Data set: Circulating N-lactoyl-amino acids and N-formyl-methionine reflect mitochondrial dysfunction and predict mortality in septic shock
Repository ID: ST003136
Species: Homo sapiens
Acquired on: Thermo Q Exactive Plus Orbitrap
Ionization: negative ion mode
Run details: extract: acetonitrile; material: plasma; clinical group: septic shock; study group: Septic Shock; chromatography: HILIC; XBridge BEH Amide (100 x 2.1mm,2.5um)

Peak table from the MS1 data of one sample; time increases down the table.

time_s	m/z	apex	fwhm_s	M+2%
293	117.069	1.0e5	6	-
293	333.057	9.6e4	6	-
293	220.065	8.6e4	5	-
293	346.966	6.7e4	5	-
293	80.965	6.7e4	5	-
293	351.011	6.5e4	6	-
293	327.063	6.3e4	6	-
293	365.090	6.1e4	7	-
293	82.954	5.4e4	19	-
293	411.032	4.9e4	6	-
293	136.007	4.7e4	7	-
293	171.139	4.7e4	52	-
293	361.008	3.8e4	7	-
293	108.020	3.6e4	9	-
294	291.109	1.1e6	5	-
294	193.018	6.3e5	12	-
294	326.109	5.6e5	8	-
294	307.047	5.2e5	7	-
294	74.025	4.6e5	7	-
294	377.097	4.4e5	6	-
294	104.036	2.0e5	6	-
294	84.046	1.6e5	6	-
294	237.040	1.2e5	7	-
294	334.095	1.0e5	7	-
294	345.097	9.7e4	6	-
294	245.971	7.3e4	5	-
294	147.043	6.5e4	7	-
294	491.999	6.1e4	5	-
294	135.895	4.1e4	7	-
294	299.968	4.0e4	9	-
295	101.061	9.5e5	25	-
295	281.067	9.1e5	7	-
295	79.957	8.0e5	7	-
295	418.001	4.4e5	6	-
295	125.007	3.7e5	7	-
295	227.961	3.4e5	6	-
295	521.033	3.2e5	5	-
295	97.041	2.8e5	124	-
295	275.032	2.8e5	6	-
295	269.067	2.6e5	11	-
295	156.053	2.3e5	12	-
295	286.978	2.2e5	6	-
295	319.072	2.2e5	5	-
295	335.650	2.2e5	6	-
295	251.018	1.7e5	5	-
295	310.115	1.6e5	6	-
295	125.004	1.6e5	7	-
295	257.078	1.5e5	5	-
295	194.057	1.4e5	5	-
295	176.002	1.2e5	5	-
295	135.012	1.2e5	5	-
295	189.040	1.1e5	7	-
295	285.095	1.1e5	6	-
295	306.087	9.7e4	6	-
295	150.017	9.3e4	6	-
295	353.007	8.6e4	5	-
295	122.025	6.2e4	6	-
295	364.093	5.1e4	9	-
295	486.144	4.8e4	5	-
295	338.052	3.5e4	5	-
296	253.072	6.4e5	8	-
296	206.010	4.7e5	9	-
296	185.057	4.3e5	6	-
296	88.041	2.6e5	7	-
296	174.077	2.3e5	7	-
296	336.658	1.5e5	7	-
296	181.966	1.4e5	8	-
296	164.000	1.3e5	8	-
296	210.038	1.1e5	9	-
296	288.014	9.5e4	8	-
296	229.083	8.7e4	5	-
296	208.985	5.8e4	6	-
296	246.003	5.6e4	5	-
296	234.976	5.1e4	50	-
296	145.014	4.5e4	15	-
296	132.868	3.7e4	7	-
297	199.061	2.5e5	5	-
297	338.109	2.3e5	7	-
297	223.098	2.1e5	6	-
297	334.082	1.3e5	7	-
297	192.030	9.1e4	12	-
297	145.051	6.0e4	20	-
298	304.071	7.5e5	8	-
298	179.038	5.9e5	5	-
298	102.056	5.1e5	6	-
298	529.193	3.2e5	5	-
298	158.119	2.5e5	6	-
298	349.125	2.2e5	7	-
298	202.109	1.4e5	6	-
298	292.140	1.0e5	5	-
298	192.034	9.5e4	6	-
298	181.009	8.6e4	5	-
298	154.087	6.2e4	6	-
298	209.067	5.8e4	7	-
298	123.057	5.4e4	5	-
298	306.067	3.7e4	5	-
300	462.146	9.5e5	6	-
300	314.119	9.2e5	5	-
300	103.004	8.0e5	50	-
300	360.097	7.0e5	4	-
300	142.051	6.8e5	6	-
300	293.069	6.1e5	5	-
300	117.019	3.4e5	5	-
300	247.094	3.0e5	5	-
300	223.020	2.0e5	5	-
300	287.161	2.0e5	5	-
300	348.102	1.1e5	5	-
300	116.973	9.9e4	6	-
300	141.011	6.8e4	43	-
301	252.064	3.7e5	5	-
301	196.059	2.8e5	6	-
301	225.077	2.0e5	5	-
301	207.066	1.3e5	5	-
301	279.109	1.2e5	6	-
301	156.001	5.0e4	51	-
301	137.024	4.0e4	11	-
302	99.009	2.1e5	3	-
302	263.024	2.1e5	5	-
303	123.790	1.0e6	6	-
303	278.981	3.9e5	5	-
303	191.035	2.4e5	5	-
303	243.062	2.2e5	7	-
304	187.072	6.5e5	7	-
304	263.046	4.3e5	7	-
304	278.118	3.2e5	12	-
304	264.073	2.8e5	10	-
304	202.072	2.8e5	8	-
304	160.025	2.5e5	19	-
304	231.099	2.5e5	9	-
304	124.040	2.1e5	6	-
304	203.068	2.1e5	9	-
304	296.135	1.9e5	6	-
304	191.020	1.7e5	10	-
304	115.003	1.7e5	5	-
304	115.001	1.3e5	5	-
305	703.217	1.0e6	5	-
305	314.119	9.9e5	6	-
305	171.078	9.1e5	6	-
305	438.647	8.6e5	7	-
305	175.025	7.9e5	20	-
305	624.339	7.6e5	8	-
305	103.004	7.4e5	21	-
305	132.067	6.3e5	6	-
305	533.106	5.9e5	5	-
305	205.054	5.6e5	6	-
305	357.161	5.0e5	5	-
305	285.083	4.5e5	10	-
305	456.178	4.5e5	7	-
305	213.985	4.4e5	5	-
305	341.100	4.2e5	5	-
305	528.117	3.9e5	13	-
305	112.017	3.4e5	6	-
305	193.035	2.8e5	21	-
305	199.098	2.6e5	8	-
305	336.657	2.4e5	6	-
305	270.092	2.2e5	10	-
305	117.929	2.1e5	20	-
305	201.113	1.8e5	8	-
305	401.145	1.7e5	6	-
305	218.094	1.4e5	7	-
305	105.021	1.4e5	9	-
307	248.048	1.0e6	6	-
307	484.128	9.7e5	5	-
307	191.056	9.0e5	6	-
307	543.281	7.9e5	5	-
307	242.052	7.9e5	13	-
307	180.034	7.1e5	6	-
307	222.047	7.1e5	6	-
307	394.135	7.0e5	8	-
307	199.084	6.3e5	6	-
307	366.151	5.9e5	6	-
307	310.091	5.8e5	8	-
307	133.051	5.3e5	6	-
307	96.021	5.3e5	8	-
307	79.957	5.0e5	6	-
307	281.126	4.8e5	3	-
307	183.016	4.7e5	9	-
307	217.048	4.6e5	7	-
307	183.029	4.5e5	6	-
307	343.647	4.2e5	3	-
307	151.007	4.1e5	6	-
307	169.062	4.0e5	6	-
307	360.097	3.8e5	6	-
307	110.045	3.4e5	12	-
307	84.009	3.1e5	10	-
307	200.986	3.1e5	9	-
307	225.088	2.8e5	16	-
307	121.039	2.6e5	12	-
307	403.700	2.4e5	9	-
307	207.051	2.2e5	14	-
307	219.046	2.1e5	7	-
307	291.102	1.8e5	12	-
307	327.101	1.5e5	14	-
307	157.037	1.4e5	9	-
308	346.145	9.9e5	9	-
308	491.730	9.5e5	7	-
308	184.098	9.4e5	9	-
308	305.119	8.3e5	6	-
308	400.690	7.5e5	7	-
308	99.009	6.4e5	7	-
